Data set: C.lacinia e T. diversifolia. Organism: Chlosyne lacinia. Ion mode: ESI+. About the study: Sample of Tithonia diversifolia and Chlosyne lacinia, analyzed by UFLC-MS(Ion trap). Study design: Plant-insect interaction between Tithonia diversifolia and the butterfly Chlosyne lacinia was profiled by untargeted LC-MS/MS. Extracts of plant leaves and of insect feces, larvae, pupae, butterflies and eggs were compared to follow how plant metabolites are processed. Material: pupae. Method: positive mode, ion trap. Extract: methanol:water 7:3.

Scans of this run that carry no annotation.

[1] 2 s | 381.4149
m/z  intensità
261.1635  100
243.1799  95
215.1863  81
197.1829  61
275.2167  50
181.2254  46
225.1827  40
199.1797  35
171.1411  26
187.2100  23
163.1985  18
169.1702  17
173.1398  15
293.2383  15
201.1436  14
161.1606  14
279.1696  11
363.1918  11
179.2112  9
257.2784  9
233.2002  8
145.1860  8
349.2601  8
217.1168  7
231.2220  7
133.1706  7
247.2343  7
229.1852  6
189.1372  6
221.1795  6
113.0857  6
154.1564  6
165.1315  5
207.0721  5
191.2297  5
178.0545  5

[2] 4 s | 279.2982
m/z  intensità
149.1194  100
219.1471  98
205.1362  41
201.1041  10
167.1013  5
223.2012  3
261.2416  2

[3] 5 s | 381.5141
m/z  intensità
261.1707  100
243.1801  87
215.1815  65
225.1743  53
181.1749  43
197.1628  36
199.1737  21
275.2424  19
187.1501  17
173.1947  16
169.2214  15
179.1544  15
201.1813  15
163.1423  13
217.2106  10
279.1712  10
171.1841  10
219.2567  10
293.1834  10
363.3005  9
345.9330  8
143.1696  8
257.1877  7
183.1258  7
233.2136  7
149.1343  6
221.1783  6
189.2317  6
247.2124  5
145.1509  5
129.1642  4
239.1795  4
115.1170  4
229.1836  4
165.1861  4
331.1747  3

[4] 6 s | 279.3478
m/z  intensità
149.1298  100
219.2008  44
205.0919  37
201.1175  13
223.0965  5
191.0256  3
183.1483  3
243.2885  3
167.0253  2

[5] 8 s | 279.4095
m/z  intensità
149.1414  100
219.1370  58
205.0784  39
261.2511  5
223.1100  5
277.7422  4
243.1770  3
201.1868  3
129.1144  3
242.8671  3
256.0468  3
251.0234  3

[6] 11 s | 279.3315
m/z  intensità
149.1236  100
219.1278  77
205.1487  48
201.1107  10
223.1992  7
209.0547  4
261.1741  4
236.1795  2

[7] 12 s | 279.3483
m/z  intensità
149.1362  100
219.1038  65
205.1145  31
159.0836  4
167.1515  4
261.1853  3
117.0858  2

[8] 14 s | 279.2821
m/z  intensità
149.1353  100
219.1771  51
205.1507  34
187.1497  3
223.2457  3
221.1481  2
165.1169  2

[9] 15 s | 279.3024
m/z  intensità
149.1291  100
219.1509  81
205.1612  55
201.1047  17
191.0492  5
261.3023  4
223.0274  3
165.2107  3

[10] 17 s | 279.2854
m/z  intensità
149.1185  100
219.1272  52
205.1078  36
201.1126  12
223.2850  4
215.1658  3
157.1794  2

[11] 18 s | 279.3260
m/z  intensità
149.1402  100
219.1138  58
205.1463  51
201.1368  6
215.1670  5
261.1249  3
177.1483  3
205.8313  2
173.1482  2

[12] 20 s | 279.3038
m/z  intensità
149.1187  100
219.1653  61
205.1217  34
243.1913  4
201.0464  2

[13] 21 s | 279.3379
m/z  intensità
149.1559  100
205.1526  47
219.1383  44
201.2263  6
215.1169  4
223.1025  4
167.1215  3
218.8043  2
137.1483  2
240.0852  2

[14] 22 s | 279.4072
m/z  intensità
149.1420  100
219.1133  38
205.1186  37
201.1426  9
261.2323  7
223.1179  5
191.1796  3
237.2447  2
215.2195  2
204.2571  2
167.1029  2

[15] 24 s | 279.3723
m/z  intensità
149.1562  100
219.1251  97
205.1731  66
201.1242  17
223.1881  7
243.1190  5
184.1793  5
233.1033  3
129.1173  3
137.1794  3
249.2732  3
191.2107  2
269.7430  2

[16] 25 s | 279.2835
m/z  intensità
149.1287  100
219.1006  50
205.1028  44
201.1022  6
261.2886  3

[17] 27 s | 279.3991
m/z  intensità
149.1489  100
219.1475  59
205.0997  47
201.0859  8
215.1169  4
167.1479  3
233.1483  2
225.1794  2

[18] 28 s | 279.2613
m/z  intensità
149.1281  100
219.1369  66
205.1380  50
201.1118  12
223.2580  6
189.9941  5
215.1481  4
167.0857  4
173.0234  3
261.1491  3
204.7907  3

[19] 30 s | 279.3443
m/z  intensità
149.1222  100
219.1262  48
205.1150  32
201.1858  5
255.8981  3
223.0441  3
215.2421  3

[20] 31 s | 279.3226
m/z  intensità
149.1343  100
219.1112  50
205.2026  29
204.9345  15
201.0999  4
223.1611  4
261.2105  2

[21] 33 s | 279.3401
m/z  intensità
149.1572  100
205.1024  47
219.1194  46
201.1091  12
197.0857  5
191.1271  4
236.9919  4
223.1912  3
215.2010  3

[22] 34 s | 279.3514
m/z  intensità
149.1369  100
219.1205  55
205.1028  49
201.1023  5
261.0943  5
223.0555  5
243.2533  4
221.2396  4
191.0858  2

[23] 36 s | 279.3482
m/z  intensità
149.1360  100
219.1318  73
205.1487  51
201.1763  9
223.2660  9
273.8986  5
191.1171  2

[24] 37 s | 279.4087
m/z  intensità
149.1241  100
219.1336  54
205.1667  41
201.1125  7
167.1749  4
243.1789  3

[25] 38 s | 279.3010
m/z  intensità
149.1313  100
205.0911  56
219.0965  50
201.1106  12
223.1608  4
209.9933  3
111.1482  3
261.1777  2

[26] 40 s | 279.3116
m/z  intensità
149.1113  100
219.1582  90
205.1057  60
243.2989  11
201.0494  5
209.1482  4
236.2733  4
223.2435  4
182.9921  3
159.0856  3
191.1665  3
220.1795  2
261.1169  2
154.9605  2

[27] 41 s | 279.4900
m/z  intensità
149.1570  100
219.1381  90
205.1039  55
201.1004  16
261.1431  9
191.0928  4
243.2733  4
215.1669  2

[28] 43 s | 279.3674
m/z  intensità
149.0861  100
219.1594  64
205.0939  47
201.1744  10
261.1982  5
173.0635  5
264.2733  4
167.0881  3
243.2246  2
223.1261  2

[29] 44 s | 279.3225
m/z  intensità
149.1116  100
219.1387  42
205.1317  29
201.0558  11
204.8278  5
149.8685  2
173.1795  2

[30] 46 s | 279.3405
m/z  intensità
149.0957  100
219.1493  75
205.1181  46
201.0877  19
243.1481  5
223.1742  5
220.0545  3
163.2107  3
175.2107  3

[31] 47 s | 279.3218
m/z  intensità
149.0927  100
219.1376  56
205.1177  42
201.1195  11
263.7445  5
220.0858  3
223.1231  3
215.2131  3
225.1315  3

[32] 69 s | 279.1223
m/z  intensità
149.1570  100
219.1206  67
205.1138  65
261.0836  16
234.1558  13
262.1570  13
201.0989  12
167.1464  9
191.0603  9
256.2419  7
223.2401  6
217.1931  6
204.7653  5
147.1794  4
183.1482  4
215.0859  3
163.1796  3
233.2105  2

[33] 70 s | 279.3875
m/z  intensità
219.1217  100
149.1174  95
205.0906  58
262.1977  20
201.1020  13
223.1306  10
261.2190  10
234.1960  7
244.2733  4
169.1795  4
215.2415  2
222.7732  2
191.0564  2

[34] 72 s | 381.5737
m/z  intensità
215.2002  100
261.1758  89
243.1607  85
225.2249  40
275.2287  38
197.1777  35
173.1553  27
199.1718  25
181.2332  22
161.1436  19
233.2006  19
293.1768  18
187.1815  17
279.1598  15
201.2214  12
247.1991  11
169.1309  11
221.1275  10
203.1848  8
217.1988  8
163.1516  8
143.1719  8
227.1071  8
205.1830  7
338.1542  6
363.1795  6
156.1798  5
179.2007  5
228.2107  5
263.2419  4
226.0547  4
191.1484  4
159.1969  4
171.2101  4
128.0983  4
219.0542  4

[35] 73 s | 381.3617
m/z  intensità
243.1644  100
261.1642  77
215.1628  49
197.2054  34
225.1650  28
173.1703  16
275.1563  15
199.1329  14
165.1994  14
163.1673  13
201.1514  12
293.2043  11
169.2051  10
247.2007  9
184.1778  9
233.2384  9
159.1788  8
179.1623  8
217.0889  7
121.1605  6
187.1756  6
157.1623  6
221.1674  6
171.1970  6
231.1906  5
205.1705  4
229.2278  4
147.1480  4
363.1919  3
213.1314  3
279.2097  3
249.0857  3
153.0972  3
143.1382  3
331.2732  3
337.0858  3

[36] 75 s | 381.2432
m/z  intensità
243.1870  100
261.2053  63
215.1128  51
197.1866  40
279.1816  30
225.1890  26
181.1370  25
199.1968  22
201.1941  19
161.1061  14
275.1538  13
184.2356  12
149.1694  12
217.2067  10
257.2733  10
179.0061  10
173.2249  10
165.1652  9
233.2375  8
251.1483  8
155.1320  8
229.2298  8
364.2109  7
198.1168  7
363.1327  7
189.2075  7
125.1169  7
152.1170  7
143.1484  6
171.1176  6
167.0857  6
163.1024  4
247.2437  4
119.0859  4
212.9610  4
219.0602  4

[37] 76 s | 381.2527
m/z  intensità
243.1643  100
215.1923  82
261.2295  75
225.1790  35
197.1879  30
275.1843  23
247.1880  22
181.1839  21
201.1567  21
199.2486  20
163.1733  16
179.1404  15
173.1898  13
171.1490  12
293.1033  10
363.3105  9
233.1408  9
213.1926  8
145.0408  8
229.1377  8
128.1555  7
257.1829  6
200.2075  6
187.1982  6
262.7108  6
307.2107  6
279.3010  5
167.0967  4
363.0545  4
151.1701  4
331.2976  4
205.1149  3
207.1480  3
183.2106  3
141.0860  3
182.1794  3

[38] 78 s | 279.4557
m/z  intensità
149.1070  100
205.1350  81
219.1350  69
261.1978  21
201.1537  8
220.1967  6
262.1810  5
116.1510  4
215.1795  4
223.2425  4
224.1791  2
235.1796  2

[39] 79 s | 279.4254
m/z  intensità
149.1101  100
219.1379  89
205.0570  46
201.1047  17
205.2413  8
167.1316  5
261.1794  5
243.1483  5
159.1795  4
191.1514  3
261.8370  3
223.1472  2

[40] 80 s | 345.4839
m/z  intensità
152.1489  100
192.1416  43
328.2382  28
286.1864  28
269.1209  22
154.1677  21
194.1433  12
150.1377  11
193.1208  8
218.0546  2
286.7418  2
